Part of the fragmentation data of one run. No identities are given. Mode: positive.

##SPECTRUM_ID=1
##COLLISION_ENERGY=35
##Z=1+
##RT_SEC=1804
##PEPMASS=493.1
(258.1 28)
(391.8 11)
(402.2 13)
(403.2 17)
(404.1 17)
(405.3 12)
(432.1 13)
(433.1 13)
(434.0 14)
(446.3 19)
(447.2 16)
(448.3 13)
(451.1 13)
(457.1 28)
(463.2 13)
(465.1 11)
(472.8 20)
(474.2 88)
(475.1 100)
(475.9 29)
(484.1 30)
(484.9 13)

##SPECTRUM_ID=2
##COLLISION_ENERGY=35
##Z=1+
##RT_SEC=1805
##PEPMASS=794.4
(258.1 8)
(276.1 7)
(373.2 13)
(390.2 22)
(391.1 12)
(448.2 7)
(462.2 11)
(520.5 19)
(537.4 34)
(559.2 8)
(631.4 9)
(648.4 42)
(649.5 8)
(722.8 7)
(757.8 8)
(758.4 15)
(759.5 13)
(774.0 7)
(775.4 81)
(776.4 100)
(777.5 37)
(784.9 8)

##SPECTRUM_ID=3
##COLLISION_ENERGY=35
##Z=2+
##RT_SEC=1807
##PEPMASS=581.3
(187.0 8)
(204.1 10)
(241.1 5)
(286.0 10)
(390.3 23)
(415.2 8)
(488.2 34)
(519.3 17)
(545.1 7)
(563.2 17)
(564.0 6)
(572.0 10)
(572.7 5)
(632.5 11)
(643.3 11)
(747.4 38)
(772.3 19)
(876.5 100)
(940.5 22)
(958.4 10)
(975.5 21)
(1015.5 6)

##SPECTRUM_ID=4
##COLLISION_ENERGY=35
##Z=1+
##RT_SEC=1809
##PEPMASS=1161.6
(390.4 20)
(454.2 40)
(462.4 13)
(519.4 14)
(583.0 15)
(632.4 33)
(643.4 19)
(698.2 62)
(712.2 15)
(747.2 24)
(772.3 17)
(811.3 21)
(841.4 40)
(859.4 22)
(876.5 19)
(940.6 31)
(947.7 37)
(1046.7 91)
(1125.6 20)
(1142.8 17)
(1143.7 100)
(1144.7 76)

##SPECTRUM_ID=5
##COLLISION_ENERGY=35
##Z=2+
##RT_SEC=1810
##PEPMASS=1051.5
(375.4 4)
(490.4 6)
(743.5 100)
(744.6 22)
(814.5 14)
(815.5 7)
(840.3 6)
(885.5 8)
(959.1 5)
(1000.6 5)
(1019.8 7)
(1033.6 10)
(1034.5 5)
(1276.6 13)
(1277.7 6)
(1288.6 5)
(1341.6 11)
(1342.5 16)
(1359.6 40)
(1360.6 15)
(1489.8 6)
(1612.8 7)

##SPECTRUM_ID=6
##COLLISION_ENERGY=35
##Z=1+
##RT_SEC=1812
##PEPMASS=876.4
(303.3 4)
(390.2 16)
(413.0 7)
(469.1 4)
(526.2 8)
(556.2 4)
(632.4 39)
(637.2 4)
(655.4 9)
(658.4 4)
(673.3 4)
(675.4 4)
(712.4 4)
(822.9 4)
(831.6 7)
(839.4 4)
(840.3 10)
(845.1 4)
(855.9 5)
(858.0 38)
(858.6 100)
(859.3 6)

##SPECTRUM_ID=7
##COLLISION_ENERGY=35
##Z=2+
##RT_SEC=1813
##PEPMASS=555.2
(303.2 10)
(316.0 11)
(320.0 15)
(369.2 10)
(387.1 18)
(390.1 18)
(453.2 11)
(462.3 10)
(508.9 100)
(532.9 10)
(536.4 10)
(537.3 82)
(538.3 12)
(545.3 18)
(546.3 11)
(573.3 13)
(720.3 14)
(723.4 63)
(724.4 8)
(794.4 50)
(807.5 16)
(923.6 12)

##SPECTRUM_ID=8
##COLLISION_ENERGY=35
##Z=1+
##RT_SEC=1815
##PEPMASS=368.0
(138.1 8)
(139.1 5)
(169.1 6)
(176.0 6)
(200.1 8)
(232.1 15)
(234.0 22)
(258.0 6)
(265.0 70)
(266.0 100)
(295.9 5)
(308.1 9)
(321.2 5)
(323.0 6)
(324.1 5)
(327.0 10)
(332.0 10)
(339.2 6)
(348.0 5)
(349.3 43)
(350.1 35)
(351.1 7)

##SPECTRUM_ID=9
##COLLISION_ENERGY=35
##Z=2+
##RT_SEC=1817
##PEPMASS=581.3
(187.0 8)
(204.0 10)
(286.1 14)
(390.2 26)
(488.4 36)
(519.5 17)
(543.3 7)
(544.9 12)
(561.1 11)
(562.4 16)
(563.2 31)
(564.0 18)
(571.6 17)
(572.5 22)
(643.4 8)
(747.5 34)
(772.4 19)
(858.6 7)
(876.4 100)
(940.4 23)
(958.3 11)
(975.6 20)

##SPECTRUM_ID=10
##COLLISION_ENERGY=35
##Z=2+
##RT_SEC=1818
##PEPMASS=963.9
(631.4 15)
(649.4 16)
(706.3 47)
(730.2 15)
(775.4 16)
(791.3 17)
(792.8 23)
(793.6 100)
(794.6 36)
(906.7 34)
(945.7 45)
(946.5 67)
(1003.5 19)
(1116.4 57)
(1117.5 15)
(1134.5 42)
(1135.6 19)
(1179.8 26)
(1221.4 20)
(1278.6 15)
(1448.7 15)
(1466.8 40)

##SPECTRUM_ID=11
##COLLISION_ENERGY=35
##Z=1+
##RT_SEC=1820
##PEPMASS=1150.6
(389.2 13)
(557.3 6)
(656.3 24)
(670.5 9)
(725.4 9)
(838.3 23)
(856.6 9)
(946.6 8)
(947.5 9)
(964.5 100)
(970.5 7)
(971.6 12)
(988.6 7)
(1040.6 8)
(1057.5 16)
(1058.5 8)
(1075.5 12)
(1114.3 8)
(1115.3 9)
(1132.1 17)
(1132.7 31)
(1133.6 28)

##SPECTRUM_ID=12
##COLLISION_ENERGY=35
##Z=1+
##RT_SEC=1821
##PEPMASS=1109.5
(390.3 18)
(537.4 31)
(573.1 13)
(719.9 10)
(723.4 31)
(777.3 9)
(794.4 34)
(799.2 9)
(905.5 8)
(923.4 14)
(946.4 15)
(953.4 13)
(962.8 17)
(963.6 23)
(994.1 22)
(994.7 50)
(1036.7 10)
(1059.6 8)
(1073.3 13)
(1090.8 20)
(1091.5 43)
(1092.4 100)

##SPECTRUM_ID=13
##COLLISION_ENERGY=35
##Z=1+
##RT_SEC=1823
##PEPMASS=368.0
(138.0 10)
(139.1 12)
(167.8 8)
(169.0 9)
(176.1 7)
(200.1 10)
(205.1 9)
(232.1 16)
(234.0 27)
(258.0 7)
(265.0 77)
(266.1 100)
(307.9 15)
(322.0 8)
(323.1 8)
(327.0 14)
(331.9 11)
(339.2 10)
(340.1 8)
(349.2 39)
(350.2 44)
(351.1 13)

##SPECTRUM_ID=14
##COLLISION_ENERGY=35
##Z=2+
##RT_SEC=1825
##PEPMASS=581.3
(186.9 11)
(286.2 16)
(390.2 27)
(414.9 13)
(488.3 38)
(519.4 23)
(534.9 14)
(545.1 20)
(561.1 12)
(562.7 49)
(563.3 27)
(564.1 32)
(571.9 25)
(572.7 33)
(643.3 15)
(747.4 35)
(772.3 18)
(876.4 100)
(919.5 11)
(940.4 23)
(958.5 15)
(975.6 27)

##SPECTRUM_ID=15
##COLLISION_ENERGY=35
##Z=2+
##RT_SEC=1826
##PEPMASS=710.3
(549.3 20)
(601.3 100)
(601.9 26)
(610.4 72)
(663.5 13)
(664.4 13)
(674.1 14)
(683.8 20)
(686.5 19)
(688.3 23)
(689.3 16)
(690.6 13)
(691.7 67)
(692.4 46)
(693.1 48)
(699.5 18)
(700.8 51)
(701.6 61)
(733.5 17)
(868.4 58)
(981.5 28)
(1082.7 50)

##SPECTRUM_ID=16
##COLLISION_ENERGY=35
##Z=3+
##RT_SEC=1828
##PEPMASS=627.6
(266.1 17)
(390.0 16)
(391.2 19)
(392.1 33)
(513.1 40)
(573.5 18)
(578.7 23)
(581.0 29)
(591.3 24)
(596.2 16)
(604.8 25)
(605.5 17)
(607.0 36)
(609.1 100)
(610.3 51)
(611.5 21)
(617.3 19)
(618.1 46)
(619.1 16)
(667.6 16)
(873.6 42)
(994.1 25)

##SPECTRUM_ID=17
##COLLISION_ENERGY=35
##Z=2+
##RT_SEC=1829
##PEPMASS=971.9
(704.4 7)
(722.5 8)
(757.5 6)
(786.2 9)
(791.4 17)
(804.4 6)
(809.5 21)
(810.5 8)
(836.6 10)
(922.5 12)
(927.7 11)
(931.9 8)
(953.9 100)
(954.6 27)
(955.6 6)
(1003.6 6)
(1021.6 6)
(1116.3 14)
(1134.5 20)
(1135.4 6)
(1221.3 10)
(1464.9 8)

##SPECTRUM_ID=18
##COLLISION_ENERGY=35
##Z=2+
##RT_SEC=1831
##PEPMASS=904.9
(447.3 93)
(448.2 19)
(629.4 17)
(631.5 21)
(647.4 27)
(688.4 13)
(775.4 39)
(793.5 17)
(874.9 13)
(878.7 18)
(881.8 13)
(887.3 100)
(888.2 91)
(896.0 16)
(1000.5 25)
(1018.5 19)
(1144.5 23)
(1162.4 22)
(1326.5 19)
(1327.5 15)
(1344.5 32)
(1345.5 22)

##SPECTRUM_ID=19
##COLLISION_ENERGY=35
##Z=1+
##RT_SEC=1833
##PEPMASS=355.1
(266.9 100)
(285.0 13)
(337.1 7)
(339.1 5)

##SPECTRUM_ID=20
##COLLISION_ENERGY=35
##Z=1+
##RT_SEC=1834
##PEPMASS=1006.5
(389.3 12)
(488.4 14)
(557.3 7)
(575.2 5)
(655.8 4)
(656.4 42)
(670.4 11)
(674.4 10)
(688.4 12)
(725.3 15)
(743.3 8)
(761.4 3)
(802.3 4)
(803.3 9)
(820.4 100)
(837.7 5)
(838.4 37)
(856.4 23)
(874.5 9)
(971.4 5)
(988.7 9)
(989.6 8)

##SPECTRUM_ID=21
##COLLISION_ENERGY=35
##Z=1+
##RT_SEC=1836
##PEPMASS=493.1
(257.8 17)
(327.3 16)
(389.3 9)
(403.2 11)
(404.2 18)
(432.0 17)
(433.0 12)
(447.0 24)
(449.1 16)
(450.2 9)
(456.1 17)
(457.0 19)
(457.7 8)
(464.4 9)
(471.0 17)
(473.3 15)
(474.2 42)
(475.1 100)
(476.4 11)
(481.8 11)
(483.5 17)
(484.2 14)

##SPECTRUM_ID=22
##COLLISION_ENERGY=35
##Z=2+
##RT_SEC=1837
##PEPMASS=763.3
(386.4 58)
(528.1 18)
(571.4 60)
(600.3 23)
(648.8 22)
(700.3 90)
(713.2 27)
(727.0 17)
(741.6 17)
(744.5 67)
(745.4 100)
(746.6 21)
(753.9 100)
(754.6 17)
(808.4 17)
(813.5 50)
(826.4 19)
(926.7 28)
(937.3 23)
(1112.6 18)
(1122.5 19)
(1140.5 31)

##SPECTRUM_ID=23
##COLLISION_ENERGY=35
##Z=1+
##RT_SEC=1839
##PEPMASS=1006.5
(389.1 12)
(488.2 12)
(557.2 8)
(575.4 4)
(656.3 42)
(670.3 15)
(674.3 10)
(688.4 12)
(725.3 15)
(743.3 7)
(803.5 8)
(820.4 100)
(821.4 4)
(837.7 3)
(838.4 39)
(856.4 23)
(874.5 9)
(971.5 4)
(988.5 8)
(989.5 8)

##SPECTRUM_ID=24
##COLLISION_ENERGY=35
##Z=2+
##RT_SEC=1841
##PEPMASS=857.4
(398.2 5)
(527.1 8)
(610.2 11)
(628.3 14)
(629.4 6)
(660.4 10)
(731.5 7)
(740.6 8)
(789.4 13)
(816.5 6)
(825.7 7)
(839.3 20)
(840.1 19)
(989.6 6)
(1086.7 100)
(1087.8 37)
(1187.6 25)
(1188.7 10)
(1298.8 5)
(1316.8 7)
(1479.8 9)
(1480.8 5)

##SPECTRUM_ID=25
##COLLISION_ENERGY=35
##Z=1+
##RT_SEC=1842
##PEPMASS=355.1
(267.0 100)
(284.9 13)
(337.1 8)
(339.1 4)

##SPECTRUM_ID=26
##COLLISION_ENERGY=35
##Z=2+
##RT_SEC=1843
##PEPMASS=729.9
(493.8 22)
(503.4 23)
(584.4 14)
(616.5 61)
(619.0 14)
(628.1 15)
(656.8 16)
(664.9 13)
(693.2 27)
(694.3 16)
(709.2 33)
(711.4 71)
(712.2 100)
(713.3 24)
(715.4 27)
(717.6 14)
(720.7 16)
(825.4 26)
(925.8 39)
(982.7 52)
(1069.6 17)
(1126.8 26)

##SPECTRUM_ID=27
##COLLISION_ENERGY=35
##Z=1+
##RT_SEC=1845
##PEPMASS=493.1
(258.1 43)
(327.2 16)
(377.8 23)
(392.1 10)
(402.0 14)
(404.1 27)
(408.1 11)
(432.2 26)
(434.1 16)
(446.1 15)
(447.0 23)
(448.2 19)
(448.9 12)
(456.0 22)
(456.9 43)
(472.0 10)
(473.1 15)
(474.2 76)
(475.1 100)
(476.2 36)
(483.3 16)
(484.6 15)

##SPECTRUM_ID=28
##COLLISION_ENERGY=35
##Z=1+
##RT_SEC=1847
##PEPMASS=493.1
(258.2 29)
(379.3 9)
(404.1 15)
(420.0 11)
(421.1 10)
(431.8 16)
(433.0 16)
(446.1 9)
(447.1 20)
(448.2 13)
(449.4 9)
(450.4 11)
(456.1 12)
(457.0 25)
(458.2 11)
(463.3 9)
(472.5 13)
(473.9 60)
(475.1 100)
(476.2 23)
(483.2 10)
(484.0 23)

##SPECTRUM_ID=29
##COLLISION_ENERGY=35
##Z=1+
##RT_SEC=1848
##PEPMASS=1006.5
(389.2 12)
(488.2 12)
(557.4 7)
(575.4 3)
(656.3 46)
(670.3 13)
(674.5 8)
(688.4 13)
(725.4 14)
(743.2 6)
(761.4 4)
(803.4 9)
(820.5 100)
(821.5 3)
(838.4 37)
(856.4 26)
(874.5 10)
(971.4 5)
(987.8 4)
(988.5 10)
(989.6 10)

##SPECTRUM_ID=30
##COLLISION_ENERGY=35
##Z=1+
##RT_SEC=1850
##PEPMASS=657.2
(204.1 25)
(274.2 18)
(292.2 16)
(366.1 100)
(422.1 23)
(534.8 14)
(542.9 12)
(578.3 13)
(592.8 14)
(607.1 14)
(610.9 35)
(626.4 19)
(628.1 17)
(634.2 12)
(637.1 14)
(638.6 77)
(639.4 50)
(640.2 33)
(641.6 51)
(644.9 22)
(647.7 68)
(648.5 16)

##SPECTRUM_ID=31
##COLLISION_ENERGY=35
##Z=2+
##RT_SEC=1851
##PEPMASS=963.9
(705.6 16)
(706.6 33)
(791.9 22)
(793.5 100)
(801.5 21)
(906.5 32)
(907.9 21)
(909.5 17)
(930.3 22)
(944.8 17)
(945.7 89)
(946.6 58)
(1003.5 17)
(1113.1 20)
(1116.4 46)
(1134.3 36)
(1179.4 28)
(1203.6 19)
(1221.5 18)
(1409.8 16)
(1462.7 17)
(1466.6 34)

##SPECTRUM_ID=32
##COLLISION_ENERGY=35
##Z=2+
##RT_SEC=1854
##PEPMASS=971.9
(447.3 7)
(665.5 7)
(722.5 37)
(730.3 10)
(791.5 11)
(809.5 100)
(922.7 27)
(953.5 8)
(954.1 37)
(1003.5 12)
(1035.6 12)
(1098.5 7)
(1116.5 36)
(1134.5 26)
(1195.6 29)
(1203.5 13)
(1221.4 14)
(1324.8 16)
(1425.9 8)
(1464.7 11)
(1482.7 32)
(1553.8 15)

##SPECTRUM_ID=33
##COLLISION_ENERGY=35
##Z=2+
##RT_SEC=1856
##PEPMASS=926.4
(447.3 49)
(631.3 14)
(809.5 22)
(813.3 12)
(861.0 35)
(870.0 55)
(872.0 13)
(880.8 12)
(895.7 15)
(899.4 15)
(900.1 19)
(903.4 25)
(904.2 24)
(907.7 26)
(908.6 100)
(909.2 59)
(912.7 25)
(965.6 13)
(1107.6 22)
(1178.5 23)
(1387.5 15)
(1405.5 19)

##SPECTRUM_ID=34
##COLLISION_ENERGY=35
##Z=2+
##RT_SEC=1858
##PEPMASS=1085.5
(456.0 5)
(569.3 9)
(801.4 12)
(858.0 13)
(1041.6 3)
(1066.8 3)
(1067.6 6)
(1389.6 5)
(1601.7 100)
(1714.9 15)
(1752.8 7)

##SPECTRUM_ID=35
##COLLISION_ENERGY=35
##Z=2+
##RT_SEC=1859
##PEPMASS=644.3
(303.2 9)
(409.1 6)
(470.3 23)
(474.4 6)
(488.3 11)
(519.3 32)
(529.9 7)
(582.6 5)
(590.5 5)
(608.1 6)
(621.9 6)
(624.0 7)
(625.5 18)
(626.4 23)
(627.3 12)
(629.4 7)
(634.7 17)
(724.6 5)
(751.5 7)
(769.5 16)
(800.5 100)
(947.5 45)

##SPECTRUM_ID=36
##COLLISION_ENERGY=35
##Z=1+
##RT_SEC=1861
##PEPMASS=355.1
(266.9 100)
(284.9 14)
(336.4 3)
(337.2 6)
(339.2 4)

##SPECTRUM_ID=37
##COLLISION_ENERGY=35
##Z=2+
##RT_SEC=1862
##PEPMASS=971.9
(722.4 33)
(730.4 7)
(768.4 7)
(791.5 9)
(809.5 100)
(848.5 7)
(922.5 27)
(945.2 8)
(954.0 35)
(954.6 9)
(1003.4 13)
(1035.6 12)
(1116.5 38)
(1134.5 27)
(1195.6 25)
(1203.5 11)
(1221.5 13)
(1324.7 18)
(1425.7 8)
(1464.7 12)
(1482.6 35)
(1553.8 12)

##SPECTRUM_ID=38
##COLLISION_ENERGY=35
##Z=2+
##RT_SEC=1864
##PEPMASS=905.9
(447.3 9)
(631.4 41)
(706.5 11)
(743.0 8)
(775.5 12)
(791.5 13)
(792.6 9)
(793.5 25)
(796.9 13)
(851.0 17)
(851.8 10)
(886.8 7)
(887.8 100)
(888.6 11)
(1000.5 18)
(1012.5 46)
(1013.4 15)
(1018.4 9)
(1114.0 8)
(1144.5 17)
(1162.4 25)
(1195.0 12)

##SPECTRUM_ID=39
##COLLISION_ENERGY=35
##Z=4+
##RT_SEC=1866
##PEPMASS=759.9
(304.0 11)
(525.0 14)
(675.2 15)
(678.9 22)
(682.2 11)
(715.6 12)
(716.4 11)
(719.4 78)
(723.5 13)
(724.2 13)
(729.4 12)
(741.3 40)
(742.0 38)
(742.6 66)
(743.5 29)
(797.1 25)
(850.9 28)
(851.8 12)
(905.1 78)
(958.9 100)
(959.5 12)
(1132.7 12)

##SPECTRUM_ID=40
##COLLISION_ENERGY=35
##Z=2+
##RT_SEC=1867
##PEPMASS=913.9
(647.3 4)
(702.4 12)
(704.4 10)
(722.5 10)
(774.4 5)
(791.5 31)
(807.6 5)
(808.7 4)
(809.5 31)
(883.2 4)
(887.1 25)
(891.0 12)
(892.1 4)
(894.8 15)
(896.0 100)
(904.0 5)
(904.7 5)
(1000.4 29)
(1018.6 17)
(1087.4 9)
(1105.4 13)
(1106.5 5)

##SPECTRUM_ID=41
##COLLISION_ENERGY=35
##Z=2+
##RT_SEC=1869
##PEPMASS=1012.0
(634.4 8)
(727.0 9)
(729.6 15)
(783.6 11)
(840.4 9)
(889.4 25)
(893.3 7)
(901.4 7)
(902.0 23)
(902.8 9)
(910.8 100)
(952.4 16)
(993.9 16)
(994.8 18)
(1389.7 12)
(1390.9 12)
(1452.7 12)
(1526.8 27)
(1527.8 15)
(1678.9 13)
(1679.9 8)
(1779.9 8)

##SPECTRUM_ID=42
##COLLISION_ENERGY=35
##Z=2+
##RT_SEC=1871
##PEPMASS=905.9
(447.3 8)
(631.4 51)
(632.4 10)
(688.5 6)
(706.5 12)
(775.5 12)
(792.4 6)
(793.5 32)
(794.5 6)
(851.5 6)
(879.3 10)
(887.8 100)
(888.6 58)
(896.9 7)
(1000.4 18)
(1001.5 6)
(1018.4 8)
(1019.5 7)
(1144.5 24)
(1145.6 6)
(1162.5 28)
(1163.5 9)

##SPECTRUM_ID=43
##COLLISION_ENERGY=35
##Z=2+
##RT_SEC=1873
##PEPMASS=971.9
(722.5 39)
(730.2 11)
(791.5 12)
(809.5 100)
(810.5 25)
(890.3 9)
(922.5 28)
(923.7 10)
(954.0 43)
(954.7 24)
(1003.5 9)
(1116.4 32)
(1117.5 12)
(1134.4 25)
(1135.5 11)
(1195.6 22)
(1203.4 12)
(1221.5 11)
(1324.6 18)
(1482.7 28)
(1483.8 15)
(1553.7 12)

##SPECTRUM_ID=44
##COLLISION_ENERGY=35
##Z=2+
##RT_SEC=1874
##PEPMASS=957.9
(676.4 23)
(694.4 50)
(763.5 43)
(781.4 94)
(865.4 15)
(876.7 13)
(894.6 34)
(903.3 19)
(909.0 14)
(935.7 17)
(939.1 15)
(939.9 100)
(940.7 45)
(946.1 17)
(1003.4 22)
(1116.6 35)
(1134.5 43)
(1167.9 27)
(1203.6 18)
(1221.6 27)
(1454.9 37)
(1468.8 17)

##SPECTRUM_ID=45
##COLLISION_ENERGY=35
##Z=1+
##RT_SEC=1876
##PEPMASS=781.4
(447.3 11)
(546.0 5)
(571.3 4)
(602.4 5)
(620.4 16)
(637.4 5)
(675.2 4)
(717.6 5)
(719.3 9)
(720.6 5)
(728.4 4)
(735.4 5)
(737.4 7)
(744.7 4)
(745.3 13)
(746.3 9)
(751.3 4)
(762.6 23)
(763.5 100)
(764.4 25)
(768.7 6)
(771.6 5)

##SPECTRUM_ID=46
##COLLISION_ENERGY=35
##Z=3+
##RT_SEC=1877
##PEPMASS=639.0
(388.0 27)
(403.9 73)
(428.1 24)
(510.4 19)
(525.0 44)
(567.7 27)
(578.6 22)
(579.3 27)
(594.6 22)
(602.5 19)
(603.4 26)
(611.1 16)
(617.2 17)
(619.2 17)
(620.5 77)
(621.4 100)
(622.4 28)
(625.4 15)
(627.1 33)
(629.3 33)
(630.2 46)
(763.5 15)

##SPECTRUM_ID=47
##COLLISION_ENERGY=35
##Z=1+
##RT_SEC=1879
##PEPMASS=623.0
(274.1 3)
(294.1 5)
(334.1 5)
(387.1 8)
(388.0 100)
(450.0 3)
(466.0 4)
(507.7 7)
(509.0 43)
(562.8 4)
(576.2 5)
(578.3 4)
(586.0 6)
(587.1 4)
(594.4 3)
(600.8 3)
(601.5 4)
(603.6 6)
(604.3 14)
(605.3 16)
(610.7 4)
(613.1 8)

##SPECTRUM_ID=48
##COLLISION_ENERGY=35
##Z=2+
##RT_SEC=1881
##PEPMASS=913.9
(447.4 9)
(647.4 7)
(702.3 15)
(704.3 8)
(722.5 15)
(791.4 39)
(807.5 19)
(808.5 11)
(809.5 46)
(860.5 8)
(870.3 8)
(887.2 31)
(891.2 11)
(895.4 33)
(896.1 100)
(897.5 8)
(904.2 13)
(1000.4 34)
(1018.4 23)
(1035.6 7)
(1087.4 12)
(1105.4 10)

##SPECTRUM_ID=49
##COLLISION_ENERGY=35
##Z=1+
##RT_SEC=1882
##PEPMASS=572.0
(176.0 3)
(231.0 13)
(255.2 5)
(334.0 4)
(336.9 100)
(509.1 35)
(512.1 5)
(525.2 6)
(526.2 6)
(536.1 6)
(541.3 4)
(549.4 5)
(552.1 3)
(553.4 28)
(554.3 21)
(555.3 5)
(562.7 11)
(563.6 4)

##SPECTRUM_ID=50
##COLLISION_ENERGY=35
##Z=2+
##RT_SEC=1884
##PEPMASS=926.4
(447.4 21)
(571.4 12)
(809.5 9)
(860.9 10)
(869.8 21)
(870.5 12)
(886.8 10)
(890.7 12)
(895.8 11)
(899.6 10)
(900.7 8)
(903.8 20)
(904.4 11)
(907.9 32)
(908.8 100)
(909.6 43)
(912.0 9)
(912.7 17)
(917.0 10)
(1107.5 9)
(1387.6 9)
(1405.8 9)

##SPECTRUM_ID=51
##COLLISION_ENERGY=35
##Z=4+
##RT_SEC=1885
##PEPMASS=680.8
(445.8 86)
(640.6 49)
(644.7 73)
(649.3 56)
(652.2 82)
(656.3 68)
(662.2 64)
(663.0 73)
(663.6 56)
(668.2 82)
(672.1 97)
(797.9 73)
(806.9 49)
(812.7 70)
(835.7 76)
(836.5 100)
(841.4 65)
(845.9 85)
(864.8 63)
(870.5 55)
(874.2 72)
(875.1 71)

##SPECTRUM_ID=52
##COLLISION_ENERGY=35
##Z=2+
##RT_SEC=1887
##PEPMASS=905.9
(447.3 24)
(631.4 17)
(649.4 8)
(706.4 35)
(774.3 11)
(775.4 12)
(791.4 8)
(792.5 10)
(793.5 100)
(879.2 9)
(887.3 59)
(888.0 58)
(888.6 23)
(889.7 9)
(1000.4 48)
(1012.5 7)
(1018.4 21)
(1019.6 15)
(1087.4 13)
(1105.5 8)
(1144.5 11)
(1162.4 12)

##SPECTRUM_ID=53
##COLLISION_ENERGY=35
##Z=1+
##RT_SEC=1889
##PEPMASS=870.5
(272.2 10)
(282.0 16)
(300.2 10)
(368.3 7)
(381.1 16)
(399.0 10)
(450.2 32)
(468.1 32)
(486.3 7)
(571.5 8)
(581.0 10)
(634.8 8)
(793.2 9)
(826.0 7)
(826.6 48)
(834.6 7)
(840.6 12)
(848.2 9)
(851.9 32)
(852.7 100)
(860.8 10)
(861.7 12)

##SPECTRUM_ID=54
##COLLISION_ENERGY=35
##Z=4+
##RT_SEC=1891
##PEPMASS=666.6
(612.2 34)
(630.2 65)
(644.7 30)
(647.9 51)
(651.4 37)
(653.7 67)
(655.5 40)
(656.9 35)
(658.0 71)
(779.0 36)
(793.7 47)
(815.9 28)
(817.0 100)
(817.7 29)
(820.6 33)
(822.6 38)
(826.8 97)
(845.2 41)
(846.0 44)
(850.0 31)
(854.5 28)
(855.8 83)

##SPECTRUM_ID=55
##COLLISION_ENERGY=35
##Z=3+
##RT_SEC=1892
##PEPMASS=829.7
(685.4 5)
(757.4 9)
(802.8 7)
(808.2 6)
(811.6 21)
(812.5 19)
(813.3 5)
(817.1 5)
(818.5 18)
(821.1 6)
(890.3 16)
(891.1 7)
(945.8 13)
(954.5 20)
(1027.8 100)
(1028.5 17)
(1077.5 8)
(1105.6 17)
(1106.4 21)
(1122.7 5)
(1145.5 7)
(1259.8 9)

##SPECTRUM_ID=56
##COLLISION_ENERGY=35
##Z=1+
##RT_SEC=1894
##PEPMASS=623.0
(293.9 6)
(387.9 100)
(450.1 4)
(465.9 4)
(466.9 4)
(508.5 8)
(509.1 34)
(549.3 3)
(563.0 3)
(601.7 4)
(604.1 12)
(605.1 10)
(605.7 6)
(613.3 6)

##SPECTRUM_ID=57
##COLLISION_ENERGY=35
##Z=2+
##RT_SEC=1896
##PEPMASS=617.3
(246.1 33)
(274.1 18)
(301.3 39)
(345.1 55)
(464.3 11)
(508.4 8)
(571.2 9)
(594.7 11)
(597.0 8)
(598.5 22)
(599.3 17)
(600.0 10)
(605.6 12)
(607.4 19)
(608.4 72)
(726.4 39)
(750.2 7)
(770.4 10)
(889.5 78)
(915.5 9)
(933.3 32)
(960.4 100)

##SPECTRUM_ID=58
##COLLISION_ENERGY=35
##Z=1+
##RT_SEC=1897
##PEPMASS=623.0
(274.0 4)
(294.0 5)
(388.0 100)
(405.5 3)
(450.2 4)
(466.0 5)
(508.4 9)
(509.1 33)
(562.1 3)
(602.2 6)
(603.6 5)
(604.3 9)
(605.2 10)
(607.3 5)
(613.2 4)
(614.0 4)

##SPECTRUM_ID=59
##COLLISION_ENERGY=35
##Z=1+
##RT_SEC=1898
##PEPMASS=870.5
(255.0 8)
(272.1 16)
(282.2 16)
(300.2 10)
(381.2 21)
(450.3 32)
(468.3 35)
(486.3 9)
(634.9 9)
(796.6 12)
(825.5 10)
(826.6 50)
(836.9 8)
(840.5 13)
(842.9 11)
(847.6 12)
(850.0 8)
(851.8 50)
(852.6 100)
(853.4 17)
(855.5 8)
(860.5 24)

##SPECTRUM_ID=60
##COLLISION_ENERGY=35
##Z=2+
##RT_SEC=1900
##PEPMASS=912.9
(447.3 5)
(463.4 4)
(647.3 5)
(704.4 11)
(722.6 11)
(773.8 4)
(791.4 34)
(807.6 5)
(808.8 5)
(809.5 36)
(886.3 6)
(887.3 27)
(890.9 6)
(894.9 6)
(896.0 100)
(898.2 4)
(904.0 5)
(1000.4 36)
(1017.7 5)
(1018.4 19)
(1087.4 6)
(1105.5 8)

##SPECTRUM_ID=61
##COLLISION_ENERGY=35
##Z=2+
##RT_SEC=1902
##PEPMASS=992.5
(763.5 33)
(833.4 15)
(850.5 39)
(889.5 13)
(937.7 22)
(938.7 26)
(939.5 16)
(946.8 29)
(947.5 29)
(956.3 15)
(957.3 14)
(963.6 13)
(964.7 16)
(965.7 16)
(969.8 15)
(974.7 100)
(975.5 50)
(977.1 17)
(1116.5 14)
(1203.5 14)
(1446.6 15)
(1524.8 13)

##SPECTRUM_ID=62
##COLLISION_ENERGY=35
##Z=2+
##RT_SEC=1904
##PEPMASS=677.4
(365.2 11)
(480.5 17)
(503.8 17)
(517.9 23)
(554.8 14)
(563.8 64)
(566.4 15)
(575.3 100)
(576.0 11)
(579.3 32)
(604.6 10)
(610.0 31)
(618.9 55)
(627.9 12)
(659.7 27)
(668.4 45)
(775.5 14)
(822.5 17)
(874.6 21)
(921.5 46)
(989.5 36)
(1034.6 48)

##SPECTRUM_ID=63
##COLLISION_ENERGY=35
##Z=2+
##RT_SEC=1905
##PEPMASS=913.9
(447.4 5)
(704.4 12)
(722.3 18)
(791.4 42)
(792.4 6)
(807.5 5)
(809.5 50)
(869.4 12)
(882.1 5)
(886.4 4)
(887.4 25)
(891.0 12)
(895.3 16)
(896.1 100)
(904.5 6)
(982.5 5)
(1000.4 38)
(1017.7 7)
(1018.5 17)
(1035.6 5)
(1087.4 12)
(1105.5 10)

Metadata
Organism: Homo sapiens
Acquired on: Thermo LTQ XL
Preparation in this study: Sweat pooled, frozen, lyophilized; SDS-PAGE in 2 gels (175 ug peptides or 2 ug protein), slices excised, in-gel digested, reversed-phase nanoLC-MS/MS (Easy-Spray PepMap) on LTQ XL.
Sample: method: gel loaded with 2ug_Protein; treatment: exercise on treadmill; material: sweat; fraction: gel slice A
Study: The in-gel proteomic characterization of exercise-induced sweat - (part III)
